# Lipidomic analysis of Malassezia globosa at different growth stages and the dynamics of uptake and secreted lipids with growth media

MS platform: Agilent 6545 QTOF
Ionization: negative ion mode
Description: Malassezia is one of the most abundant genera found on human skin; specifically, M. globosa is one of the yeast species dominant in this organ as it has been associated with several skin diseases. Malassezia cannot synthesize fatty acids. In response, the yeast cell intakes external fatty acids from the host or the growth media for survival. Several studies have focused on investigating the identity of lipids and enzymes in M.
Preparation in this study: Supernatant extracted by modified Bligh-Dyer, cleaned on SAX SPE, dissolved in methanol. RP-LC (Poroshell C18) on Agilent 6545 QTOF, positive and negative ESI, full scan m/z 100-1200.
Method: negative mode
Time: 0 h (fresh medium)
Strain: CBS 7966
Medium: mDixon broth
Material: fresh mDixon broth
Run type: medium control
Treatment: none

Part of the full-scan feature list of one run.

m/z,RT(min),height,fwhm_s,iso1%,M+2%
139.007,19.07,1.7e3,2,-,-
460.315,19.08,2.0e3,47,-,-
132.868,19.08,1.3e3,3,-,-
156.014,19.10,1.5e3,4,-,-
163.004,19.10,1.2e3,4,-,-
104.001,19.10,1.0e3,12,-,-
147.009,19.11,1.9e3,18,-,-
1399.234,19.11,1.4e3,17,-,-
116.928,19.13,1.5e3,3,-,-
340.205,19.13,1.5e3,5,-,-
680.622,19.14,1.6e3,5,52,-
1310.125,19.18,1.4e3,5,74,42
1247.219,19.18,2.2e3,10,-,-
530.321,19.19,2.1e3,35,-,-
1251.217,19.21,1.3e3,8,-,-
102.005,19.21,1.1e3,6,-,-
1400.234,19.21,1.0e3,13,105,-
415.320,19.22,1.9e3,8,-,-
1222.135,19.23,1.1e3,2,-,-
1248.220,19.24,2.4e3,10,-,-
201.022,19.24,1.1e3,2,-,-
314.080,19.24,1.1e3,4,-,-
313.079,19.24,2.1e3,8,-,-
223.029,19.25,2.5e3,5,-,-
165.041,19.25,2.2e3,8,-,-
157.013,19.25,1.4e3,1,-,-
220.027,19.26,1.0e3,9,-,-
249.021,19.27,1.1e3,31,-,-
1560.126,19.30,1.5e3,17,-,-
139.007,19.30,2.2e3,3,-,-
118.996,19.30,1.5e3,12,-,-
1188.252,19.30,1.0e3,8,-,-
1503.157,19.31,2.6e3,29,-,-
1428.122,19.31,1.3e3,9,-,-
875.147,19.31,1.1e3,13,-,-
104.997,19.31,1.7e3,13,-,-
936.114,19.32,1.7e3,7,81,-
1559.124,19.32,1.3e3,15,-,-
877.145,19.32,1.3e3,5,-,-
1505.154,19.32,1.1e3,18,-,-
218.928,19.32,1.7e3,8,-,-
1025.164,19.32,1.1e3,10,98,-
1499.159,19.33,2.7e3,29,-,-
1562.124,19.33,1.8e3,41,-,-
935.113,19.33,1.7e3,11,-,-
170.833,19.33,1.1e3,13,-,-
1429.119,19.34,1.3e3,22,102,-
149.005,19.34,1.5e3,5,-,-
558.331,19.34,1.1e3,34,-,-
1504.157,19.35,1.8e3,28,-,-
157.015,19.36,1.9e3,8,-,-
146.012,19.36,1.5e3,13,-,-
461.329,19.36,1.3e3,7,-,-
415.322,19.36,1.4e3,10,-,-
1177.180,19.39,3.1e3,6,-,-
1088.130,19.39,1.7e3,4,-,-
1563.124,19.39,1.5e3,32,-,-
999.078,19.39,1.2e3,5,-,-
1248.219,19.40,3.2e3,5,101,70
996.080,19.40,2.5e3,6,89,-
995.080,19.40,2.4e3,16,-,-
1247.219,19.40,2.4e3,6,-,-
1175.180,19.40,2.0e3,6,-,-
1311.215,19.40,1.7e3,6,-,-
174.007,19.40,2.0e3,7,-,-
175.021,19.40,1.1e3,7,-,-
1085.131,19.41,2.6e3,7,101,106
1176.182,19.41,2.5e3,5,-,-
1178.179,19.41,2.0e3,5,60,39
1312.214,19.41,1.8e3,7,67,53
1310.214,19.41,1.6e3,6,-,-
132.013,19.41,1.4e3,5,-,-
128.999,19.41,1.3e3,10,-,-
235.022,19.41,1.2e3,3,-,-
490.319,19.42,1.1e3,12,-,-
1561.124,19.42,2.0e3,35,-,-
132.867,19.44,1.1e3,9,-,-
189.022,19.44,1.1e3,3,-,-
104.001,19.46,1.0e3,18,-,-
429.304,19.46,1.4e3,15,-,-
335.013,19.47,1.3e3,6,-,-
784.568,19.49,2.2e3,7,-,-
415.316,19.49,1.4e3,2,-,-
1460.202,19.49,1.1e3,10,-,-
714.581,19.49,1.7e3,6,-,-
472.315,19.49,1.2e3,17,-,-
128.002,19.50,1.0e3,7,-,-
998.079,19.51,1.6e3,7,-,-
257.937,19.51,1.3e3,3,-,-
782.568,19.51,1.5e3,8,-,-
147.009,19.52,2.2e3,11,-,-
532.320,19.52,1.3e3,17,-,-
1164.164,19.52,1.2e3,8,55,-
113.003,19.55,1.7e3,7,-,-
207.010,19.57,1.1e3,3,-,-
134.865,19.59,1.2e3,3,-,-
1448.344,19.60,1.3e3,5,-,-
1382.352,19.60,1.1e3,4,-,-
877.145,19.60,1.0e3,8,53,-
1449.342,19.61,3.0e3,4,114,-
326.188,19.61,1.2e3,6,-,-
1280.102,19.61,2.3e3,26,-,-
133.009,19.62,1.7e3,5,-,-
1099.202,19.62,1.5e3,10,-,-
1454.339,19.62,1.2e3,4,-,-
1282.100,19.62,1.2e3,15,61,-
461.118,19.65,1.1e3,4,-,-
1278.103,19.65,3.0e3,19,114,-
206.014,19.65,1.3e3,24,-,-
1277.102,19.66,2.3e3,27,-,-
1097.203,19.67,1.6e3,9,101,-
1418.295,19.69,1.3e3,4,-,-
1306.298,19.69,1.6e3,5,97,-
444.322,19.70,1.1e3,4,-,-
1420.294,19.70,3.0e3,5,90,62
297.048,19.70,1.2e3,4,-,-
1419.293,19.71,2.0e3,5,-,-
1305.297,19.71,1.2e3,5,-,-
543.319,19.71,1.1e3,10,-,-
233.009,19.71,1.9e3,6,-,-
219.049,19.71,1.6e3,11,-,-
232.013,19.72,1.4e3,9,-,-
187.004,19.72,2.1e3,8,-,-
186.007,19.72,1.6e3,7,-,-
204.997,19.73,1.9e3,6,-,-
1281.101,19.74,1.9e3,13,-,-
457.300,19.74,1.5e3,6,-,-
128.998,19.74,1.2e3,14,-,-
204.001,19.74,1.5e3,4,-,-
134.895,19.74,1.4e3,9,-,-
415.319,19.75,1.4e3,26,-,-
694.639,19.78,1.5e3,5,-,-
381.233,19.78,1.3e3,7,-,-
248.971,19.81,1.3e3,20,-,-
695.641,19.82,1.3e3,6,-,-
825.629,19.83,1.2e3,8,-,-
335.013,19.83,1.0e3,9,-,-
490.314,19.87,1.1e3,9,-,-
239.062,19.87,1.1e3,3,-,-
218.053,19.91,1.0e3,2,-,-
1613.376,19.92,1.1e3,5,76,-
1444.197,19.92,1.1e3,4,-,-
747.618,19.92,1.1e3,24,-,-
223.029,19.93,2.2e3,8,-,-
162.007,19.93,1.1e3,7,-,-
165.041,19.94,3.0e3,5,-,-
313.079,19.94,2.4e3,5,35,-
558.331,19.95,1.1e3,8,-,-
128.998,19.96,1.1e3,11,-,-
490.322,19.96,1.0e3,7,-,-
118.996,19.96,1.2e3,5,-,-
257.938,19.97,1.2e3,4,-,-
129.021,19.97,1.5e3,5,-,-
204.018,20.00,1.7e3,27,-,-
461.331,20.01,1.2e3,11,-,-
157.014,20.04,1.5e3,6,-,-
177.002,20.08,1.0e3,18,-,-
297.154,20.08,1.0e3,2,-,-
453.291,20.10,1.1e3,6,-,-
559.327,20.11,1.2e3,21,-,-
207.011,20.13,1.1e3,2,-,-
531.318,20.14,2.3e3,34,-,-
190.019,20.14,1.5e3,7,-,-
203.016,20.15,1.8e3,14,-,-
461.330,20.16,1.2e3,9,-,-
415.320,20.17,1.5e3,5,-,-
168.836,20.17,1.1e3,2,-,-
1443.190,20.18,2.5e3,21,-,-
175.003,20.18,2.0e3,7,-,-
460.332,20.18,1.1e3,3,-,-
1444.188,20.20,1.6e3,21,-,-
415.317,20.20,1.2e3,2,-,-
146.012,20.25,1.5e3,7,-,-
1560.125,20.26,1.5e3,31,-,-
415.322,20.26,1.2e3,7,-,-
1439.191,20.27,2.3e3,22,136,-
730.621,20.27,1.6e3,12,-,-
557.370,20.28,1.0e3,16,-,-
191.016,20.30,1.7e3,11,-,-
206.014,20.30,1.1e3,2,-,-
1219.135,20.32,3.0e3,14,80,57
607.460,20.32,1.1e3,11,-,-
418.326,20.33,1.2e3,11,-,-
284.269,20.33,1.1e3,23,-,-
1524.360,20.33,2.9e3,5,112,79
1217.135,20.33,2.7e3,7,99,-
163.004,20.34,1.4e3,7,-,-
1523.361,20.35,2.7e3,4,-,-
218.929,20.35,1.7e3,9,-,-
1522.360,20.35,1.2e3,5,-,-
1455.372,20.35,1.1e3,4,69,-
1527.359,20.36,1.7e3,4,70,44
415.319,20.37,1.6e3,21,-,-
139.007,20.37,1.6e3,30,-,-
207.011,20.38,1.1e3,7,-,-
337.206,20.38,2.0e3,15,-,-
129.021,20.38,1.3e3,9,-,-
490.312,20.40,1.1e3,1,-,-
281.249,20.40,1.1e3,3,-,-
429.304,20.41,1.3e3,18,-,-
201.022,20.41,1.3e3,6,-,-
156.014,20.42,1.2e3,12,-,-
756.626,20.42,1.1e3,3,-,-
462.313,20.43,1.2e3,18,-,-
157.015,20.43,1.8e3,6,-,-
142.924,20.43,1.0e3,10,-,-
501.306,20.44,1.0e3,4,-,-
1493.314,20.45,1.8e3,5,106,-
1384.314,20.45,1.2e3,5,-,-
1379.318,20.46,2.4e3,4,106,-
143.901,20.46,2.3e3,23,-,-
297.048,20.46,1.6e3,7,-,-
371.067,20.46,1.5e3,4,-,-
997.078,20.46,1.3e3,25,-,-
335.013,20.46,1.2e3,10,-,-
223.029,20.47,2.2e3,7,-,-
1382.317,20.48,2.0e3,6,89,-
1497.310,20.48,1.4e3,3,46,-
559.327,20.48,1.1e3,23,-,-
490.314,20.48,1.0e3,6,51,-
995.080,20.48,1.5e3,33,-,-
460.315,20.49,2.4e3,23,-,-
996.081,20.50,1.4e3,12,-,-
218.032,20.51,1.1e3,6,-,-
162.007,20.52,1.0e3,22,-,-
461.330,20.52,1.5e3,2,-,-
102.005,20.52,1.3e3,6,-,-
248.961,20.54,1.1e3,5,-,-
132.868,20.54,1.0e3,4,-,-
132.013,20.54,1.4e3,3,-,-
501.307,20.54,1.2e3,14,-,-
313.079,20.56,2.0e3,5,-,-
291.052,20.56,1.7e3,5,-,-
115.001,20.56,1.3e3,5,-,-
191.000,20.57,1.6e3,2,-,-
165.041,20.57,3.2e3,5,-,-
457.300,20.57,1.7e3,8,-,-
945.200,20.57,1.6e3,3,87,-
472.317,20.57,1.3e3,8,-,-
1686.397,20.57,1.3e3,4,124,-
429.268,20.57,1.2e3,4,-,-
260.007,20.57,1.1e3,4,-,-
187.003,20.58,2.6e3,5,-,-
219.049,20.58,2.4e3,9,-,-
233.009,20.58,2.2e3,9,-,-
474.316,20.58,1.4e3,5,-,-
161.005,20.58,1.1e3,4,-,-
186.007,20.59,2.1e3,7,-,-
232.013,20.59,1.8e3,9,-,-
290.055,20.59,1.2e3,5,-,-
1563.125,20.59,1.2e3,6,-,-
946.695,20.59,1.1e3,4,-,-
218.053,20.59,1.5e3,5,-,-
416.325,20.59,1.4e3,2,-,-
105.017,20.59,1.2e3,9,-,-
204.000,20.61,1.8e3,5,-,-
1280.101,20.61,1.1e3,13,-,-
255.234,20.61,1.2e3,4,-,-
144.052,20.63,1.1e3,4,-,-
157.016,20.64,1.3e3,6,-,-
543.318,20.66,1.3e3,11,45,-
157.011,20.74,1.1e3,6,-,-
284.269,20.74,1.1e3,1,-,-
840.718,20.78,1.3e3,7,34,-
725.643,20.78,1.2e3,11,51,-
839.716,20.79,1.6e3,12,-,-
157.014,20.82,1.6e3,19,-,-
112.006,20.85,1.3e3,2,-,-
104.997,20.86,2.4e3,3,-,-
416.325,20.87,1.3e3,5,-,-
203.016,20.88,1.4e3,11,-,-
265.148,20.90,1.9e3,3,-,-
490.319,20.92,1.1e3,12,-,-
174.007,20.93,1.4e3,4,-,-
443.350,20.94,2.1e3,7,-,-
102.005,20.95,1.5e3,2,-,-
1175.779,20.95,1.2e3,24,-,-
157.012,20.97,1.4e3,6,-,-
1596.380,21.00,1.1e3,4,-,-
1597.379,21.01,2.3e3,5,137,-
104.001,21.01,1.1e3,4,-,-
1601.377,21.02,1.9e3,5,72,44
531.318,21.04,2.0e3,34,-,-
824.630,21.04,1.2e3,2,-,-
118.996,21.04,1.6e3,4,-,-
559.328,21.04,1.1e3,20,-,-
415.306,21.05,1.2e3,3,-,-
204.018,21.06,1.8e3,4,-,-
129.021,21.06,1.2e3,2,-,-
173.006,21.06,1.0e3,3,-,-
219.029,21.07,1.2e3,7,-,-
841.731,21.08,1.6e3,11,-,-
149.005,21.09,1.0e3,18,-,-
429.304,21.11,1.4e3,9,-,-
157.011,21.11,1.3e3,2,-,-
186.957,21.11,1.1e3,4,-,-
825.630,21.12,1.5e3,19,-,-
340.204,21.12,1.3e3,6,-,-
191.016,21.13,1.3e3,7,-,-
240.060,21.14,1.3e3,2,-,-
165.041,21.16,2.5e3,6,-,-
313.079,21.16,1.8e3,6,-,-
297.048,21.16,1.7e3,6,-,-
1567.332,21.16,1.5e3,5,138,-
1453.338,21.17,2.3e3,5,136,-
371.067,21.18,1.3e3,5,-,-
462.314,21.18,1.2e3,7,-,-
461.333,21.18,1.1e3,5,-,-
490.319,21.19,1.2e3,24,-,-
147.009,21.20,1.8e3,11,-,-
514.326,21.20,2.9e3,40,-,-
146.012,21.20,1.7e3,7,-,-
415.318,21.20,1.7e3,26,-,-
186.956,21.23,1.0e3,8,-,-
163.003,21.24,1.3e3,5,-,-
501.307,21.24,1.1e3,8,-,-
415.323,21.25,1.5e3,5,-,-
139.007,21.26,1.7e3,8,-,-
513.329,21.26,1.1e3,13,-,-
841.731,21.28,1.8e3,6,59,-
418.326,21.34,1.4e3,8,-,-
1903.111,21.34,1.3e3,4,-,-
218.053,21.34,1.9e3,7,-,-
413.309,21.34,1.1e3,7,-,-
239.060,21.35,3.2e3,6,-,-
204.001,21.35,2.4e3,7,-,-
165.041,21.35,2.3e3,7,-,-
186.007,21.35,2.1e3,9,-,-
461.329,21.35,1.8e3,6,-,-
1784.179,21.35,1.6e3,5,-,-
261.004,21.35,1.6e3,6,-,-
1559.122,21.35,1.5e3,4,-,-
1454.339,21.35,1.4e3,4,-,-
1069.099,21.35,1.1e3,5,98,-
431.302,21.35,1.1e3,3,-,-
458.312,21.35,1.9e3,3,-,-
997.078,21.35,1.8e3,5,-,-
996.080,21.35,1.8e3,6,-,-
501.362,21.35,1.1e3,5,-,-
509.317,21.35,1.1e3,7,-,-
565.380,21.36,2.9e3,5,47,24
761.600,21.36,2.8e3,5,76,51
456.303,21.36,2.4e3,4,-,-
1277.101,21.36,1.9e3,5,-,-
115.001,21.36,1.6e3,7,-,-
527.448,21.36,1.3e3,4,52,-
260.009,21.36,1.1e3,4,-,-
1560.125,21.37,1.9e3,5,116,109
995.080,21.37,1.7e3,7,-,-
1217.136,21.37,1.7e3,6,112,-
313.079,21.37,1.6e3,5,-,-
1785.179,21.37,1.3e3,6,80,53
1781.179,21.37,1.1e3,4,115,-
223.029,21.37,3.2e3,6,20,-
291.052,21.37,2.8e3,5,-,-
187.004,21.37,2.7e3,8,-,-
233.009,21.37,2.5e3,8,-,-
1278.102,21.37,2.5e3,5,126,-
446.320,21.37,2.1e3,4,-,-
191.000,21.37,1.7e3,4,-,-
1563.124,21.37,1.6e3,5,61,46
290.055,21.37,1.5e3,6,-,-
104.021,21.37,1.3e3,5,-,-
105.017,21.38,2.2e3,6,-,-
275.056,21.38,1.5e3,5,-,-
430.271,21.38,1.4e3,3,-,-
472.316,21.38,1.4e3,10,-,-
157.014,21.38,1.3e3,18,-,-
487.363,21.38,1.1e3,6,-,-
474.316,21.38,2.2e3,9,-,-
415.317,21.38,2.0e3,9,-,-
428.272,21.38,1.4e3,4,-,-
460.322,21.38,1.3e3,3,-,-
207.010,21.38,1.1e3,6,-,-
444.321,21.39,1.4e3,7,-,-
998.079,21.39,1.2e3,7,-,-
260.006,21.39,1.2e3,4,-,-
231.014,21.39,1.1e3,7,-,-
205.052,21.39,1.0e3,11,-,-
783.565,21.40,1.1e3,8,56,-
232.013,21.41,1.9e3,9,-,-
813.600,21.41,1.4e3,13,-,-
145.049,21.46,1.6e3,2,-,-
132.923,21.50,2.6e3,12,-,-
312.173,21.52,1.4e3,3,-,-
982.990,21.53,1.2e3,9,-,-
157.015,21.56,1.3e3,5,-,-
559.311,21.57,1.0e3,6,-,-
284.268,21.58,1.2e3,8,-,-
103.002,21.63,2.8e3,7,-,-
1671.401,21.63,2.4e3,4,138,-
556.372,21.64,1.1e3,6,-,-
207.010,21.65,1.0e3,11,-,-
458.314,21.65,1.1e3,3,-,-
607.461,21.65,1.0e3,3,-,-
165.041,21.68,2.4e3,6,-,-
1835.432,21.68,1.3e3,4,92,61
223.029,21.68,2.5e3,15,-,-
313.080,21.70,1.9e3,7,-,-
415.311,21.70,1.3e3,2,-,-
